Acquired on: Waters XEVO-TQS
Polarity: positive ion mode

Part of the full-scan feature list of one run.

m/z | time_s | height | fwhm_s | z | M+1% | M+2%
750.663 | 876 | 1.3e7 | 31 | - | - | -
284.749 | 876 | 1.3e7 | 15 | - | - | -
296.211 | 877 | 2.1e7 | 236 | - | - | -
750.022 | 877 | 2.1e7 | 479 | - | - | -
120.877 | 877 | 1.9e7 | 132 | - | - | -
133.365 | 877 | 1.8e7 | 342 | - | - | -
437.332 | 877 | 1.6e7 | 73 | - | - | -
83.156 | 877 | 1.5e7 | 24 | - | - | -
109.158 | 877 | 1.4e7 | 18 | - | - | -
440.790 | 877 | 1.3e7 | 10 | - | - | -
427.088 | 877 | 1.3e7 | 8 | - | - | -
427.344 | 877 | 1.2e7 | 9 | - | - | -
278.602 | 877 | 1.1e7 | 8 | - | - | -
109.030 | 877 | 1.1e7 | 11 | - | - | -
132.725 | 878 | 2.0e7 | 530 | - | - | -
121.134 | 878 | 2.0e7 | 202 | - | - | -
324.129 | 878 | 1.3e7 | 24 | - | - | -
676.078 | 878 | 1.3e7 | 24 | - | - | -
122.927 | 878 | 1.2e7 | 11 | - | - | -
676.206 | 878 | 1.1e7 | 10 | - | - | -
296.019 | 879 | 2.0e7 | 234 | - | - | -
162.824 | 879 | 1.5e7 | 12 | - | - | -
324.257 | 879 | 1.5e7 | 32 | - | - | -
366.261 | 879 | 1.4e7 | 23 | - | - | -
445.464 | 879 | 1.3e7 | 8 | - | - | -
163.144 | 879 | 1.3e7 | 8 | - | - | -
496.365 | 879 | 1.3e7 | 68 | - | - | -
109.094 | 879 | 1.2e7 | 9 | - | - | -
215.015 | 879 | 1.2e7 | 13 | - | - | -
117.931 | 879 | 1.1e7 | 8 | - | - | -
176.977 | 880 | 1.4e7 | 128 | - | - | -
366.005 | 880 | 1.4e7 | 52 | - | - | -
399.044 | 880 | 1.4e7 | 43 | - | - | -
399.172 | 880 | 1.3e7 | 27 | - | - | -
56.833 | 880 | 1.3e7 | 29 | - | - | -
445.528 | 880 | 1.3e7 | 13 | - | - | -
427.216 | 880 | 1.2e7 | 16 | - | - | -
496.301 | 880 | 1.2e7 | 6 | - | - | -
163.272 | 880 | 1.1e7 | 6 | - | - | -
750.150 | 881 | 2.1e7 | 418 | - | - | -
